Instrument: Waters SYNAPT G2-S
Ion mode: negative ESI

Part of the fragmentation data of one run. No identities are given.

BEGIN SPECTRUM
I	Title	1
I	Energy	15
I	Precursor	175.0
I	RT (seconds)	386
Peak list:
	159.9 1000
	73.0 760
	153.7 733
	58.6 560
	132.1 493
	131.0 427
	57.8 398
	54.6 387
	66.2 347
	161.6 333
	107.4 307
	144.6 307
	164.5 240
	87.2 234
	66.7 200
	157.9 200
END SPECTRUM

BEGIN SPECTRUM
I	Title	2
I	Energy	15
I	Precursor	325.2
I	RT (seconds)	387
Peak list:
	325.2 1000
	183.0 660
	185.0 103
	197.0 85
	83.3 81
	184.0 61
	119.1 58
	283.3 45
	94.9 39
	146.9 34
	176.4 33
	102.9 31
	102.9 28
END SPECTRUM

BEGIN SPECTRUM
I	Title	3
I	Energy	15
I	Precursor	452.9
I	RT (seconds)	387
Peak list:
	217.3 1000
	211.9 525
	175.0 495
	408.0 485
	226.0 475
	311.8 434
	378.5 434
	113.0 412
	181.0 404
	113.0 384
	242.9 364
	375.0 344
	225.5 313
	251.8 313
	204.9 303
	116.9 293
	190.9 293
	55.7 283
	203.8 283
	227.9 273
	267.9 273
	159.9 263
	230.9 263
	366.8 263
	410.1 263
	406.0 252
	280.9 242
	145.9 222
END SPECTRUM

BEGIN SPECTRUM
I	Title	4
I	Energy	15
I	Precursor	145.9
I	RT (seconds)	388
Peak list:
	68.3 1000
END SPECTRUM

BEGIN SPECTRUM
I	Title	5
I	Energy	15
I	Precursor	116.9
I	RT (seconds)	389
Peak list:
	78.7 1000
	99.9 668
	116.9 664
	111.0 366
	56.6 238
	80.5 226
	62.6 211
	64.0 211
	66.1 204
	97.4 204
	105.7 204
	112.0 204
	54.9 196
	95.5 192
	98.7 192
	86.9 189
	69.5 185
	50.4 181
	89.3 173
	77.8 166
	91.9 166
	58.3 162
	70.3 151
	97.3 151
	93.9 128
	105.9 102
	100.9 98
	61.0 91
END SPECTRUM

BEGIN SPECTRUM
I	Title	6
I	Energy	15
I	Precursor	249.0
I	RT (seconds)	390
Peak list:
	84.3 1000
	213.7 894
	58.3 724
	52.0 681
	123.8 681
	108.0 660
	198.9 617
	110.8 596
	74.8 575
	113.0 511
	108.4 468
	113.0 447
	221.1 447
	83.7 426
	94.4 426
	112.6 426
	60.0 421
	249.1 404
	161.0 376
	107.8 362
	113.0 359
	59.3 340
	108.9 340
	124.0 340
	211.8 340
	53.6 319
	67.2 319
	74.5 319
END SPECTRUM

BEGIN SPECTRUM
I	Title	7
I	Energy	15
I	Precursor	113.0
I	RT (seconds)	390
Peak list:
	99.9 1000
	57.5 554
	99.9 515
	57.5 433
	97.9 401
	67.7 391
	51.3 379
	106.0 230
	80.5 203
END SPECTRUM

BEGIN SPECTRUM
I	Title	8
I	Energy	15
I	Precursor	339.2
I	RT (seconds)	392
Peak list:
	339.2 1000
	183.0 817
	184.0 108
	339.2 88
	144.8 87
	179.0 69
	275.0 59
	190.0 55
	186.5 54
	203.9 54
	129.9 52
	247.8 52
	184.4 49
	119.0 44
	206.9 44
	228.3 40
	170.0 34
	328.0 34
END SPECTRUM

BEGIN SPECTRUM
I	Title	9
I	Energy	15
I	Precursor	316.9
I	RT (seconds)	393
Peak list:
	113.0 1000
	227.3 782
	227.9 517
	245.3 517
	97.0 494
	243.1 448
	226.9 437
	246.2 425
	53.1 414
	131.0 414
	210.9 345
	136.0 333
	123.0 310
	172.9 264
	116.9 241
	203.0 241
	208.9 241
	282.9 241
	317.1 241
	199.0 230
	107.0 204
	209.0 184
	161.7 172
	209.9 172
	228.9 161
END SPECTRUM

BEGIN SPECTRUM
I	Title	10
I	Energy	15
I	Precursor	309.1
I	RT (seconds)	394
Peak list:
	53.9 1000
	183.0 916
	80.2 906
	71.1 864
	91.0 727
	60.1 721
	58.7 682
	309.1 539
	109.8 422
	62.9 396
	197.0 354
	175.0 276
	286.4 273
	214.7 244
	119.0 227
	205.5 214
	271.7 201
	298.7 201
	73.4 192
	227.1 192
	248.1 192
	164.7 188
	299.2 188
	112.8 182
	285.7 182
	61.3 175
	141.0 175
	108.3 169
END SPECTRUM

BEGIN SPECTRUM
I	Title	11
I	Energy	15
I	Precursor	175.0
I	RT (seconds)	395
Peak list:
	69.9 1000
	87.0 926
	70.0 889
	69.7 852
	69.8 759
	131.0 500
	70.0 463
	129.9 407
	160.9 407
	148.0 365
	74.3 352
	159.9 259
END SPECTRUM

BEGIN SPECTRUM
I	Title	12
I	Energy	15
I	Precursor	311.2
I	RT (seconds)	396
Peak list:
	311.2 1000
	183.0 708
	147.0 130
	284.0 101
	119.0 95
	131.0 70
	119.1 69
	175.0 63
	206.9 58
	247.8 58
	200.9 55
	159.9 54
	124.0 53
	265.8 51
	120.1 44
	199.0 44
	265.8 35
	156.9 35
	197.0 32
	225.1 31
	252.9 31
	152.9 29
	184.5 29
END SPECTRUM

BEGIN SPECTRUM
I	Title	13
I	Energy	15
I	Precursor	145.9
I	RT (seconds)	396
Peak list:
	119.0 1000
	84.3 571
	113.6 500
END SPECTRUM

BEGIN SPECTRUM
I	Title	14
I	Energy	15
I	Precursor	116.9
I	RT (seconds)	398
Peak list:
	89.2 1000
	99.9 573
	84.0 451
	109.8 340
	66.7 235
	116.9 183
	92.6 81
	74.1 78
	87.5 77
	50.3 76
	53.6 76
	55.0 70
	57.2 68
	72.5 67
	58.1 65
	71.0 65
	53.7 65
	50.0 64
	65.1 64
	106.5 60
	101.9 59
	112.7 55
	100.9 54
	69.6 53
	89.6 53
	83.9 51
	86.0 46
	83.0 45
END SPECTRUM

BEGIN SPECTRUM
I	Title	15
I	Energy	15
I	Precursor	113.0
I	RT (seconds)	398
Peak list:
	99.9 1000
	83.8 234
	70.7 179
	63.7 161
	93.3 106
	53.3 92
	61.1 92
	86.1 92
	102.1 87
	102.8 87
	101.2 69
	108.4 64
END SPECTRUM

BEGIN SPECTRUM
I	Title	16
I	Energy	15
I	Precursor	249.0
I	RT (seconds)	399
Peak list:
	125.8 1000
	175.3 932
	99.9 795
	121.0 727
	185.9 682
	68.0 522
	148.9 500
	164.9 477
	223.0 455
	124.0 448
	103.9 409
	117.0 409
	65.5 341
	85.5 341
	233.0 341
	89.0 318
END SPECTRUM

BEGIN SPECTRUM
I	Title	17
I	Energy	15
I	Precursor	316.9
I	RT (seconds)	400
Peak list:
	113.0 1000
	155.4 824
	238.6 518
	146.9 459
	175.0 459
	192.9 459
	199.8 447
	294.3 424
	239.8 412
	113.2 318
	219.8 306
	162.1 294
	117.9 271
	117.3 267
	228.9 259
	159.0 247
	255.0 235
	103.3 224
	264.2 224
	204.4 212
	268.0 212
	88.5 208
	116.9 188
	210.9 188
	116.9 177
	231.9 177
	253.2 177
END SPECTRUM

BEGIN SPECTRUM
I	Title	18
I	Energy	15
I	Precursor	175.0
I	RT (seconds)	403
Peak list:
	77.0 1000
	50.5 676
	142.3 591
	58.3 421
	155.0 170
	63.5 159
	142.7 152
	53.3 147
	52.2 138
	87.8 122
	99.9 122
	58.8 119
	63.1 117
	137.5 115
	131.0 111
	56.2 110
	88.6 106
	148.7 106
	156.8 106
	159.9 97
	89.0 94
	58.0 87
	127.9 85
	156.0 85
	131.0 83
	70.0 80
	50.9 78
	87.0 78
END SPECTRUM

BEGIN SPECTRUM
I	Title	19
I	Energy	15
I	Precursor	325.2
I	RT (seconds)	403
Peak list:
	325.2 1000
	183.0 461
	184.0 141
	197.0 102
	185.0 50
	102.9 43
	241.1 40
	290.7 33
	183.0 30
	317.4 26
	170.0 25
	287.9 23
	117.9 23
	100.9 22
	186.6 22
	139.1 21
	204.3 20
	210.9 20
	273.3 20
	65.5 19
	185.3 19
	75.7 19
END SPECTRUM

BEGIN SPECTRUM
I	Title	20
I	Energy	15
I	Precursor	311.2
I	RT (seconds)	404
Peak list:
	311.2 1000
	183.0 699
	175.0 116
	147.0 99
	131.0 87
	197.0 83
	119.1 64
	247.8 60
	185.0 51
	159.9 50
	120.1 49
	225.1 41
	184.0 40
	186.0 38
	147.1 35
	73.8 34
	185.0 34
	267.9 34
	200.9 34
	107.8 31
	113.0 30
	184.0 30
	174.9 29
	269.9 28
END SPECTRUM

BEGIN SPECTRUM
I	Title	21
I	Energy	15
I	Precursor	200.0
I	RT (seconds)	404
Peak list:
	121.0 1000
	160.0 556
	99.9 315
	119.1 315
	169.6 225
	126.7 191
	120.9 129
	147.9 129
	109.6 124
	93.0 112
	116.9 112
	78.9 107
	156.9 107
	127.2 101
	123.7 100
	119.6 96
	113.2 90
	66.7 84
	183.0 84
END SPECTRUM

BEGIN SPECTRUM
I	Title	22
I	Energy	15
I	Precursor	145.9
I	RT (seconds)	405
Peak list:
	137.5 1000
	59.8 813
	100.8 790
END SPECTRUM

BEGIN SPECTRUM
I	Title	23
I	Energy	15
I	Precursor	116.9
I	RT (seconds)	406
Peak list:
	99.9 1000
	68.4 387
	74.0 385
	116.9 362
	105.7 340
	80.8 250
	78.8 222
	53.9 165
	100.9 160
	115.3 160
	59.9 140
	78.1 130
	107.2 127
	90.1 127
	65.6 125
	99.4 122
	65.5 115
	107.6 115
	52.1 115
	61.0 112
	100.1 105
	54.2 97
	63.4 95
	89.8 95
	80.3 92
	75.6 87
	78.9 87
	79.9 82
END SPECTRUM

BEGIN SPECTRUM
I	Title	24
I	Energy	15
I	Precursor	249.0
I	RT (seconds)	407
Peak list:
	205.1 1000
	199.1 912
	99.9 737
	218.5 702
	238.0 579
	62.7 575
	97.0 526
	71.5 491
	52.8 470
	116.9 456
	110.6 421
	172.4 404
	114.1 368
	51.3 351
	232.0 333
	108.8 316
	170.4 298
	113.0 263
	197.2 263
	207.1 263
	238.3 263
	97.0 260
END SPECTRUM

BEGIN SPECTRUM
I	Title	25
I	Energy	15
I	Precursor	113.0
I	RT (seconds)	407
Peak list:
	55.2 1000
	96.4 618
	99.9 618
	99.8 588
	106.1 559
	63.2 495
END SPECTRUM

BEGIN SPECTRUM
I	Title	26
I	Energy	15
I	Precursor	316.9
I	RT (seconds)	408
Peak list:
	113.0 1000
	209.0 750
	128.0 692
	107.4 615
	272.8 577
	103.0 555
	238.8 500
	130.3 481
	199.0 481
	73.0 461
	103.0 461
	119.1 461
	317.2 442
	233.1 423
	103.6 404
	175.4 346
	180.0 346
	120.8 327
	227.9 327
	116.9 308
	228.9 308
	317.1 289
END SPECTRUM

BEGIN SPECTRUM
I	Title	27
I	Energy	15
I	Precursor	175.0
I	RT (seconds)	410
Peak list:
	73.6 1000
	128.2 701
	166.6 218
	74.9 206
	122.7 177
	79.4 168
	100.3 168
	153.9 162
	58.0 159
	96.3 150
	51.8 146
	78.0 143
	70.9 140
	139.6 140
	158.7 137
	55.9 133
	51.1 131
	129.2 131
	157.4 128
	131.0 125
	101.1 121
	124.1 118
	54.7 112
	55.0 112
	148.9 109
	90.6 106
	166.2 106
	94.9 92
END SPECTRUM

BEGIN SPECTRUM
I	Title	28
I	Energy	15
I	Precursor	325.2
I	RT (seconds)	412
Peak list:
	325.2 1000
	183.0 762
	308.9 88
	311.2 83
	297.7 71
	197.0 68
	179.0 63
	184.0 39
	265.3 39
	266.7 37
	298.5 36
	102.5 35
	167.0 35
	77.5 33
	119.0 33
	192.9 33
	261.2 32
END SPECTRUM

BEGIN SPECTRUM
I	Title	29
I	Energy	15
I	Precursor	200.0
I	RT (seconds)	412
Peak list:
	139.4 1000
	119.0 486
	121.0 426
	148.6 410
	133.1 361
	183.0 221
	152.6 188
	116.5 178
	84.4 169
	147.9 156
	121.4 148
	193.0 123
	119.1 107
END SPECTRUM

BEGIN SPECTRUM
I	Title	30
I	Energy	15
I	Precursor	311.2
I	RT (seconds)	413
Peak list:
	311.2 1000
	183.0 587
	184.0 194
	175.0 166
	171.0 81
	267.9 81
	170.0 74
	131.0 65
	225.1 57
	198.0 53
	134.9 43
	149.0 34
	128.5 31
	275.9 28
	225.1 26
END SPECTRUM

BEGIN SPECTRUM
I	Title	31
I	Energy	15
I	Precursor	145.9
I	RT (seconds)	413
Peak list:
	99.9 1000
	75.7 800
	83.9 600
END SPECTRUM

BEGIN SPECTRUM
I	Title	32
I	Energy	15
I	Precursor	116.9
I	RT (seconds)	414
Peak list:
	99.9 1000
	116.9 390
	66.3 351
	56.3 166
	85.7 99
	89.1 96
	53.0 91
	64.9 84
	55.6 81
	91.8 76
	52.6 74
	100.9 74
	104.5 69
	66.6 66
	67.2 63
	53.3 61
	107.2 61
	58.0 55
	106.7 54
	111.4 54
	72.2 52
	77.1 52
	88.9 47
	88.9 45
	112.1 45
	115.0 45
	72.9 45
	67.1 42
END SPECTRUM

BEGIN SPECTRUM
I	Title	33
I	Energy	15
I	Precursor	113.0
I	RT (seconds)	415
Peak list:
	110.6 1000
	97.9 816
	95.6 512
	95.7 451
	101.4 366
	99.9 268
	90.5 219
END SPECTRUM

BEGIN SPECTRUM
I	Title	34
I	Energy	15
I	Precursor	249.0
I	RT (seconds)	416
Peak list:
	54.2 1000
	205.1 1000
	208.0 771
	51.2 688
	136.9 688
	201.9 688
	187.1 604
	116.9 562
	99.9 500
	121.0 458
	152.9 396
	155.6 396
	106.6 375
	188.2 354
	215.8 292
END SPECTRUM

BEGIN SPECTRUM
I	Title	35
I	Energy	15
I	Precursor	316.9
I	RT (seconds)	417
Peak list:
	116.9 1000
	113.0 564
	274.8 489
	200.8 368
	107.0 263
	227.9 218
	272.8 218
	233.2 211
	84.9 195
	161.1 195
	138.4 188
	271.9 173
	89.4 150
	86.4 128
	199.0 128
	140.9 120
	95.8 113
	121.0 113
	217.1 113
END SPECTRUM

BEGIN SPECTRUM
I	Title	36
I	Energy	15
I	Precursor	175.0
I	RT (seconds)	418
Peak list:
	72.0 1000
	93.9 945
	162.0 935
	133.8 858
	116.3 749
	83.5 541
	106.5 536
	71.8 404
	99.9 404
	120.5 290
	98.9 284
	55.9 268
	63.1 268
	113.3 268
	152.1 268
	52.1 262
	157.8 257
	137.2 251
	145.7 240
	147.1 224
	87.0 219
	116.8 219
	103.0 213
	167.8 213
	120.2 208
	141.8 208
	52.8 202
	77.6 202
END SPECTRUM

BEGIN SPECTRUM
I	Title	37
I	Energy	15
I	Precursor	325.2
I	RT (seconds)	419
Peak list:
	325.2 1000
	183.0 636
	240.6 102
	51.7 66
	119.1 61
	120.3 54
	114.5 49
	184.0 42
	197.0 38
	133.0 36
	189.1 35
	50.1 34
	239.1 32
	151.9 31
	111.3 28
	148.9 28
	294.0 26
END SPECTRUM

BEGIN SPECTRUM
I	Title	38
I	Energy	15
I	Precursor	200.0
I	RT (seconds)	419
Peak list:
	121.0 1000
	80.1 274
	119.3 268
	92.9 255
	119.1 217
	78.0 159
	105.9 159
	90.2 146
	159.9 140
	199.9 133
	172.5 127
	166.9 121
	93.3 102
	114.6 96
END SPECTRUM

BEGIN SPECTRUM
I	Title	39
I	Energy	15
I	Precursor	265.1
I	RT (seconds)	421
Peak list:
	265.1 1000
	97.0 409
	156.9 121
	136.1 107
	210.8 76
	157.0 74
	179.0 74
	179.1 50
	149.0 48
	192.9 48
	169.9 43
	152.9 42
	55.2 38
	73.6 36
END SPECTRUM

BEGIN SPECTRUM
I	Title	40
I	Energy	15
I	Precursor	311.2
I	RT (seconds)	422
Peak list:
	311.2 1000
	183.0 412
	175.0 133
	131.0 129
	170.0 126
	185.0 97
	111.1 83
	126.9 80
	107.0 76
	243.0 74
	178.9 70
	53.5 60
	79.0 44
	207.9 44
	131.1 41
	185.0 41
	186.0 41
	206.9 38
	265.8 36
	190.9 35
	249.8 33
	197.0 32
	159.0 30
	160.9 30
	213.1 30
	172.9 27
	200.8 27
	230.2 27
END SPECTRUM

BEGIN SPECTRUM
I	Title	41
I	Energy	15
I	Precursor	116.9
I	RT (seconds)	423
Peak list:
	105.5 1000
	99.9 935
	116.9 623
	111.3 287
	77.0 247
	65.5 208
	80.2 185
	108.6 182
	72.9 174
	72.6 160
	89.3 160
	95.9 146
	109.4 132
	53.3 129
	100.1 129
	69.9 126
	85.8 123
	103.3 118
	58.2 110
	63.4 101
	97.1 101
	74.2 96
	117.2 90
	51.3 84
	67.9 81
	98.0 73
	100.9 67
	104.9 65
END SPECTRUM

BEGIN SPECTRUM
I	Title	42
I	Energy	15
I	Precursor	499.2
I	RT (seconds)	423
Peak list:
	291.6 1000
	62.9 938
	499.2 755
	291.7 627
	455.3 597
	315.1 434
	497.4 418
	153.0 357
	113.0 342
	292.0 316
	292.1 296
	152.7 194
	291.4 184
	292.2 184
	202.9 173
	264.1 173
	295.8 173
	292.6 153
	433.2 153
	161.4 148
	193.0 143
	292.2 143
	349.2 143
	395.0 143
	101.2 133
	73.0 128
	124.0 128
	295.0 128
END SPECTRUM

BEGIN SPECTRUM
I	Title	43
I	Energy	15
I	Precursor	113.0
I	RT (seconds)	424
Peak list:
	99.9 1000
	69.4 160
	66.4 131
	95.9 113
	66.6 98
	66.4 95
	87.7 73
END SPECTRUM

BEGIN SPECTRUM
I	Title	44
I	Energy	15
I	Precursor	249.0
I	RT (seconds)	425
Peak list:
	185.9 1000
	212.7 623
	185.1 606
	205.2 574
	97.0 492
	161.4 410
	152.9 394
	171.0 377
	142.9 295
	220.1 262
	167.2 246
	202.1 246
END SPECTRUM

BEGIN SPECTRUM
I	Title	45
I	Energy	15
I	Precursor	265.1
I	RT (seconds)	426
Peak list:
	265.1 1000
	97.0 345
	61.4 192
	181.4 83
	57.2 75
	66.5 75
	246.8 71
	90.6 63
	176.9 62
	173.5 60
	79.8 58
	218.0 56
	229.4 53
	234.8 53
	195.6 52
	168.4 50
	159.9 47
	138.4 46
	213.6 46
	102.7 43
	121.5 43
	122.0 43
	89.4 42
	225.8 42
	157.6 40
	246.8 38
	51.9 37
	218.9 37
END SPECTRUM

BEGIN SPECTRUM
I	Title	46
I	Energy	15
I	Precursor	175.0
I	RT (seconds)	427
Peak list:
	97.1 1000
	90.0 677
	168.4 569
	52.5 428
	59.3 369
	99.9 354
	101.9 338
	62.5 277
	77.0 275
	101.0 261
END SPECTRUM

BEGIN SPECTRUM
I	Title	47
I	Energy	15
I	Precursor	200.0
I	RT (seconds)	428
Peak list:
	121.0 1000
	152.1 570
	199.9 551
	183.9 542
	135.2 467
	52.4 458
	99.9 383
	172.9 346
	151.2 215
	158.9 206
	200.0 206
	116.3 195
	137.6 168
	168.0 159
	90.0 150
	158.9 150
	126.0 149
	93.3 140
	195.0 140
	119.0 131
	119.3 131
	150.7 131
END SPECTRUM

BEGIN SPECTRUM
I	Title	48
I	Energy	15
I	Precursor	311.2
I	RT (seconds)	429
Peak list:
	311.2 1000
	183.0 849
	185.0 150
	119.1 147
	156.9 102
	159.9 95
	148.9 89
	185.0 87
	187.1 73
	175.0 56
	270.0 55
	301.7 50
	116.9 40
	182.5 40
	185.2 37
	97.0 36
	160.9 35
	241.0 35
END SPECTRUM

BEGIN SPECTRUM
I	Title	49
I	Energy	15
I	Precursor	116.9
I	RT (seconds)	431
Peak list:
	99.9 1000
	96.8 210
	116.9 199
	65.2 173
	90.5 173
	79.5 170
	94.1 170
	60.3 167
	98.2 157
	72.2 142
	60.2 142
	85.1 133
	95.6 133
	105.7 123
	109.2 120
	95.7 117
	76.1 117
	76.1 114
	84.6 114
	105.8 105
	116.9 102
	100.1 92
	100.9 86
	108.1 86
	86.1 80
	80.0 77
	51.9 73
	90.9 71
END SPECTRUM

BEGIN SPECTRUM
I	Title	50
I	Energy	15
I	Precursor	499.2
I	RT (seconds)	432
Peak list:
	315.2 1000
	124.0 649
	115.9 443
	133.4 405
	455.4 397
	499.2 366
	477.2 359
	307.2 313
	315.2 303
	439.2 267
	307.3 260
	53.1 244
	357.1 244
	167.0 237
	301.8 237
	480.2 237
	499.1 237
	301.7 229
	234.0 221
	418.4 221
	284.8 214
	323.8 214
	279.2 206
	434.2 206
	230.0 198
	234.4 198
	324.1 198
	232.8 193
END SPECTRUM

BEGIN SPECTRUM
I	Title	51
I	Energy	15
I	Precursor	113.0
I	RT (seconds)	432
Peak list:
	99.9 1000
	100.3 79
	66.6 63
	89.2 41
END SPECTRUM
